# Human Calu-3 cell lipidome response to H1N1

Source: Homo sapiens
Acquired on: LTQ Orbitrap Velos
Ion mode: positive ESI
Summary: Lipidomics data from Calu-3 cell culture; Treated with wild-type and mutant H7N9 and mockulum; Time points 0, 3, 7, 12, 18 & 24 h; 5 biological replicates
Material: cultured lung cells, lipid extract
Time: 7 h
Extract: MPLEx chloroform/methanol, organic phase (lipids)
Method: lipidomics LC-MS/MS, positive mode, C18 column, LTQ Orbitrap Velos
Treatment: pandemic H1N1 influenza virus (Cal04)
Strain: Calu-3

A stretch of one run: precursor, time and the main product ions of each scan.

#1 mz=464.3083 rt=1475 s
top (70-100%): 310.306, 292.296, 155.008
high (30-70%): 464.304, 224.976
mid (10-30%): 446.297, 390.272, 341.301, 171.136
low (0-10%): 461.188, 421.266, 267.265, 109.100, 95.084

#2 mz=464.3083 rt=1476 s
top (70-100%): 446.283, 421.257
high (30-70%): 310.316
mid (10-30%): 447.336
low (0-10%): 462.217, 422.378, 416.387, 404.162, 399.117, 383.255, 341.328, 292.350, 198.096, 171.129

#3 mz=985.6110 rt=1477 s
top (70-100%): 461.258
high (30-70%): 504.299
mid (10-30%): 863.492, 597.236, 443.248
low (0-10%): 881.507, 615.240, 584.251, 566.244, 559.221, 541.209, 341.301, 317.995, 164.006

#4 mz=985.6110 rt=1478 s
top (70-100%): 504.313
high (30-70%): 924.672
mid (10-30%): 863.629, 443.311
low (0-10%): 967.667, 942.697, 927.602, 925.515, 881.446, 864.513, 687.231, 627.269, 584.325, 461.329

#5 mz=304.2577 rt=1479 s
top (70-100%): 287.206, 286.278
high (30-70%): 194.104
mid (10-30%): 277.011, 276.125, 275.127, 272.216, 246.283, 244.098, 228.172, 140.170, 135.070, 115.992, 111.112

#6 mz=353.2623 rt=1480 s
top (70-100%): 353.262
mid (10-30%): 123.115, 109.100
low (0-10%): 308.291, 191.177, 177.162, 165.162, 151.146, 149.130, 137.131, 125.131, 111.116, 97.100, 95.084

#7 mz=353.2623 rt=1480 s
top (70-100%): 335.302
high (30-70%): 191.152
mid (10-30%): 295.249, 293.179, 291.339, 283.199, 235.034, 221.195, 207.202, 193.094, 165.199, 137.131, 123.093, 83.107

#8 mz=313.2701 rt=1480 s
top (70-100%): 313.270
mid (10-30%): 257.244, 95.084
low (0-10%): 239.234, 221.223, 173.009, 158.993, 137.131, 129.053, 123.115, 111.115, 109.100, 103.074, 97.100

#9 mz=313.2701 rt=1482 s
top (70-100%): 257.253, 239.212
high (30-70%): 295.237
mid (10-30%): 205.203, 183.128, 123.142, 109.089, 81.088
low (0-10%): 272.225, 271.248, 267.314, 253.172, 201.133, 137.156

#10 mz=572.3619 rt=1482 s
top (70-100%): 513.288
high (30-70%): 146.980, 104.106
mid (10-30%): 367.316
low (0-10%): 572.359, 469.263, 389.299, 283.260, 176.990, 95.084

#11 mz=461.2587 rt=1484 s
top (70-100%): 443.255
high (30-70%): 341.310
mid (10-30%): 459.312, 444.221, 363.373
low (0-10%): 458.099, 457.250, 442.343, 424.348, 419.236, 381.267, 348.149, 342.357, 235.179

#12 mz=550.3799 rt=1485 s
top (70-100%): 184.071
high (30-70%): 104.106
mid (10-30%): 550.380, 532.370
low (0-10%): 367.316, 258.107, 124.998

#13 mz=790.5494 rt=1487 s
top (70-100%): 731.655, 605.586
high (30-70%): 773.530
mid (10-30%): 772.546, 730.833, 592.495, 184.067
low (0-10%): 759.372, 758.349, 754.484, 747.464, 617.540, 443.278, 315.297

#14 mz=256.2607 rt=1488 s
top (70-100%): 238.220
high (30-70%): 239.246
mid (10-30%): 220.155, 196.073, 186.112
low (0-10%): 221.112, 214.090, 213.200, 211.192, 202.092, 170.186, 150.885, 134.043, 71.967

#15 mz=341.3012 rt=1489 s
top (70-100%): 323.158, 285.215
mid (10-30%): 324.143, 299.141, 295.194, 281.201, 267.224, 247.157, 229.177, 209.164, 137.001, 123.050, 111.141, 95.093

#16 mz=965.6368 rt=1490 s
top (70-100%): 948.748
high (30-70%): 947.590, 484.452, 483.378, 482.303
mid (10-30%): 965.633
low (0-10%): 933.873, 906.513, 904.663, 723.833, 466.391, 465.497, 464.370, 342.394

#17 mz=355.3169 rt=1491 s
top (70-100%): 295.191, 285.006
high (30-70%): 313.201, 109.100
mid (10-30%): 337.290, 325.290, 320.299, 296.194, 266.995, 103.074
low (0-10%): 337.322, 286.005, 97.100, 95.085

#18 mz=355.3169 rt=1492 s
top (70-100%): 337.282, 295.198
high (30-70%): 338.285, 266.978, 109.083
mid (10-30%): 320.347, 127.099
low (0-10%): 339.168, 325.381, 299.130, 296.350, 281.234, 255.143, 199.032

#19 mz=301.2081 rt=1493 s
top (70-100%): 283.185, 255.227
high (30-70%): 257.082
mid (10-30%): 247.205, 244.957, 241.157, 240.182, 227.060, 223.170, 205.016, 190.983, 185.212, 173.221, 105.010

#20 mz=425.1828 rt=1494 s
top (70-100%): 407.287
high (30-70%): 383.140
mid (10-30%): 408.367, 389.399, 365.170, 313.231
low (0-10%): 397.142, 384.129, 380.293, 367.274, 295.204, 253.109, 239.041, 219.083

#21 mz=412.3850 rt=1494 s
top (70-100%): 352.317
high (30-70%): 301.137, 239.043, 227.043, 218.018, 217.015, 159.078, 141.068
mid (10-30%): 370.124, 328.077, 175.013, 169.074, 148.095, 130.085

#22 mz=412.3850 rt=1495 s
top (70-100%): 394.363, 352.324
high (30-70%): 395.219, 370.179, 218.013, 217.053
mid (10-30%): 376.307, 353.190, 324.107, 298.240
low (0-10%): 377.319, 335.119, 328.038, 185.153

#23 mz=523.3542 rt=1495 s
top (70-100%): 523.354
high (30-70%): 184.071
mid (10-30%): 266.997, 224.976, 104.106
low (0-10%): 463.203, 313.270, 249.970, 223.992, 211.091, 185.075, 124.998, 108.043, 105.109

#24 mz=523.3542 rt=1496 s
top (70-100%): 505.267, 463.250
mid (10-30%): 506.404, 464.331, 184.138
low (0-10%): 480.419, 467.217, 466.379, 465.403, 367.369, 329.177, 267.040, 211.059, 185.212

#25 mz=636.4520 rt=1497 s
top (70-100%): 581.309, 184.028
mid (10-30%): 580.318
low (0-10%): 619.473, 618.547, 609.280, 593.797, 581.967, 579.307, 578.329, 538.469, 525.253, 495.863, 349.169

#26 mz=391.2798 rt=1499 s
top (70-100%): 279.083, 148.936
mid (10-30%): 373.233, 261.030, 251.028, 166.970, 113.093
low (0-10%): 374.217, 347.246, 335.110, 333.136, 331.235, 195.086, 71.100

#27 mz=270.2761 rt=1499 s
top (70-100%): 270.274
high (30-70%): 252.267
mid (10-30%): 253.197
low (0-10%): 238.170, 235.256, 234.226, 228.269, 214.179, 211.218, 210.155, 207.170, 164.096, 155.158, 136.955

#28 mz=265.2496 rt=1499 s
top (70-100%): 265.249
mid (10-30%): 247.239, 222.974
low (0-10%): 223.975, 163.146, 149.130, 135.115, 123.115, 121.100, 111.116, 111.079, 109.100, 97.100, 95.084

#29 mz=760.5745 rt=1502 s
top (70-100%): 184.003
high (30-70%): 504.287
mid (10-30%): 760.563, 743.660, 742.569, 699.389, 575.625, 505.250
low (0-10%): 606.732, 547.340, 543.310, 542.347, 431.164, 281.072

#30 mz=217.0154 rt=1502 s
top (70-100%): 217.015
mid (10-30%): 173.078, 155.068
low (0-10%): 199.095, 187.001, 177.006, 175.983, 158.011, 157.095, 147.114, 138.991, 115.049, 114.090, 111.043

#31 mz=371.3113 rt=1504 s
top (70-100%): 355.055, 259.122
high (30-70%): 328.980
mid (10-30%): 354.435, 353.227, 241.090, 195.047, 147.063, 128.976
low (0-10%): 330.141, 313.127, 310.752, 294.945, 111.035

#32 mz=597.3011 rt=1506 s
top (70-100%): 579.422, 455.130
high (30-70%): 580.484
mid (10-30%): 578.696, 576.375, 565.318, 561.254, 553.714, 537.382, 515.231, 341.244, 311.335
low (0-10%): 566.260, 552.428

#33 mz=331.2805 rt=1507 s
top (70-100%): 313.325, 98.983
high (30-70%): 313.248, 271.240, 191.176, 108.043
mid (10-30%): 231.209, 177.160, 172.798, 135.150, 133.098, 123.116, 109.100, 95.084

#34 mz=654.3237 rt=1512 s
top (70-100%): 637.334
mid (10-30%): 636.490, 310.308
low (0-10%): 645.366, 622.267, 611.466, 598.264, 596.406, 595.505, 594.021, 583.245, 539.463, 398.174, 309.302

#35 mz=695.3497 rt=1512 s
top (70-100%): 506.346, 184.071
high (30-70%): 557.431, 505.345, 438.210, 437.207
mid (10-30%): 507.346, 484.354, 408.789, 212.096, 211.090, 185.076, 157.132, 133.084

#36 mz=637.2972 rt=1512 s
top (70-100%): 582.239
high (30-70%): 526.176
mid (10-30%): 581.235, 525.173, 184.071
low (0-10%): 470.115, 469.111, 394.085, 393.082, 338.023, 337.020, 186.076, 185.074, 100.111

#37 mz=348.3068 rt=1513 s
top (70-100%): 136.060
high (30-70%): 305.027, 261.034
mid (10-30%): 235.784, 215.029, 154.119, 146.153, 146.033, 139.108, 133.881, 113.058, 105.072, 99.074

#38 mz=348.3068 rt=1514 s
top (70-100%): 330.182
high (30-70%): 331.269
mid (10-30%): 320.044, 313.306, 306.054, 304.089, 295.178, 286.181, 154.051, 152.036, 151.057, 137.129, 134.007, 133.171

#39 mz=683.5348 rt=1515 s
top (70-100%): 638.259, 627.286
high (30-70%): 427.153
mid (10-30%): 666.365, 665.385, 647.572, 624.492, 607.603, 571.295, 563.631
low (0-10%): 628.262, 623.527, 579.585, 369.247

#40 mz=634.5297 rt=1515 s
top (70-100%): 184.071
mid (10-30%): 133.084
low (0-10%): 574.406, 525.136, 367.297, 291.228, 247.204, 221.136, 199.129, 177.110, 165.089, 116.866, 100.046, 99.043

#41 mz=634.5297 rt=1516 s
top (70-100%): 617.501, 616.352
high (30-70%): 184.029
mid (10-30%): 591.838, 590.470, 578.288, 574.363, 427.218, 265.187, 256.984
low (0-10%): 628.794, 546.661, 529.322, 433.126

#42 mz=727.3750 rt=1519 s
top (70-100%): 669.416
mid (10-30%): 709.241, 668.473, 667.481, 628.642
low (0-10%): 710.434, 696.341, 671.382, 666.786, 629.575, 607.392, 492.363, 471.138, 469.387

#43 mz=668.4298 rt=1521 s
top (70-100%): 613.260
high (30-70%): 557.198, 369.178
mid (10-30%): 313.115
low (0-10%): 501.138, 383.194, 353.184, 339.168, 301.155, 283.257, 283.106, 245.091, 184.071, 181.023

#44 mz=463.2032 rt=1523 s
top (70-100%): 224.976
high (30-70%): 463.203
mid (10-30%): 461.187, 223.975
low (0-10%): 460.185, 459.171, 235.202, 222.973, 208.981, 207.973, 95.084

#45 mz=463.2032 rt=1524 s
top (70-100%): 461.278, 445.160
mid (10-30%): 460.177, 459.313, 446.198, 443.134, 427.266, 407.134, 404.909
low (0-10%): 454.366, 387.341, 352.820, 265.982, 235.115

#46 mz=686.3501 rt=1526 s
top (70-100%): 669.556, 431.082
high (30-70%): 668.239, 627.537, 625.317, 429.084
mid (10-30%): 677.514, 668.912, 653.360, 651.818, 430.239, 413.262, 357.078, 295.210

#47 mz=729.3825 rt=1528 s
top (70-100%): 671.396
high (30-70%): 711.482, 670.468, 669.469
mid (10-30%): 712.486, 473.178
low (0-10%): 710.680, 701.532, 687.460, 655.493, 631.615, 417.200, 403.373, 299.354

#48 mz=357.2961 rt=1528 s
top (70-100%): 316.854
high (30-70%): 287.004, 267.964
mid (10-30%): 339.284, 326.849, 285.006, 265.249, 247.239, 227.922, 135.115, 121.100, 115.038, 109.100, 95.084

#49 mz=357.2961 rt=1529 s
top (70-100%): 339.258, 265.203
high (30-70%): 283.214, 245.079
mid (10-30%): 247.182, 114.995
low (0-10%): 340.127, 311.233, 297.130, 296.251, 269.128, 227.130, 133.049, 113.127

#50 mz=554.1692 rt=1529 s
top (70-100%): 133.084
mid (10-30%): 492.247, 177.110
low (0-10%): 493.252, 369.331, 227.161, 185.076, 184.071, 167.977, 117.090, 117.068, 111.115, 106.049, 97.100

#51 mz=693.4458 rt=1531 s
top (70-100%): 693.447
low (0-10%): 505.343, 483.361, 437.208, 436.222, 211.091, 210.106, 185.074, 184.071

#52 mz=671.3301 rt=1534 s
top (70-100%): 615.267
high (30-70%): 671.328, 559.205, 371.184, 370.182, 369.178
mid (10-30%): 614.264, 558.203, 315.122, 314.120, 313.116, 181.024
low (0-10%): 284.109, 283.106

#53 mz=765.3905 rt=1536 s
top (70-100%): 747.514, 667.691
high (30-70%): 756.216, 748.475, 746.498, 721.545, 707.355, 654.806, 636.402, 546.397
mid (10-30%): 730.516, 706.286, 694.495, 580.553

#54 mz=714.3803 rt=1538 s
top (70-100%): 613.260
high (30-70%): 669.321, 557.198, 369.178
mid (10-30%): 313.116
low (0-10%): 383.193, 353.183, 283.106, 252.138, 251.135, 245.091, 191.140, 184.071, 181.024

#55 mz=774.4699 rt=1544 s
top (70-100%): 756.507
high (30-70%): 757.673, 184.077
mid (10-30%): 765.401, 744.384, 715.327, 713.886, 692.479, 689.654, 633.489
low (0-10%): 731.496, 714.659, 685.250, 508.274

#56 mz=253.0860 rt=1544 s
top (70-100%): 168.982
high (30-70%): 229.920, 116.966, 108.925
mid (10-30%): 239.915, 211.028, 195.033, 193.000, 150.954, 132.961, 126.936, 95.084
low (0-10%): 123.115, 109.100

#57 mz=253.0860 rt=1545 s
top (70-100%): 235.189, 194.978
high (30-70%): 217.107, 210.959, 193.027
mid (10-30%): 207.139, 175.015
low (0-10%): 225.239, 197.110, 177.136, 168.889, 151.092, 127.053, 125.098

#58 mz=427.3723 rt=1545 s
top (70-100%): 111.043
high (30-70%): 371.115, 129.053, 101.059
mid (10-30%): 371.173
low (0-10%): 399.157, 385.145, 372.116, 324.322, 315.112, 277.074, 120.087, 119.084, 105.068

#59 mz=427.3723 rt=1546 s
top (70-100%): 269.130
mid (10-30%): 287.176, 128.969
low (0-10%): 419.214, 410.283, 409.213, 371.265, 369.187, 367.332, 325.377, 315.376, 309.181, 141.109, 110.995

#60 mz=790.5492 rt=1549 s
top (70-100%): 605.568
mid (10-30%): 773.699, 754.467, 731.440, 692.497
low (0-10%): 772.430, 752.365, 730.571, 729.294, 703.435, 612.389, 591.381, 550.380, 184.052
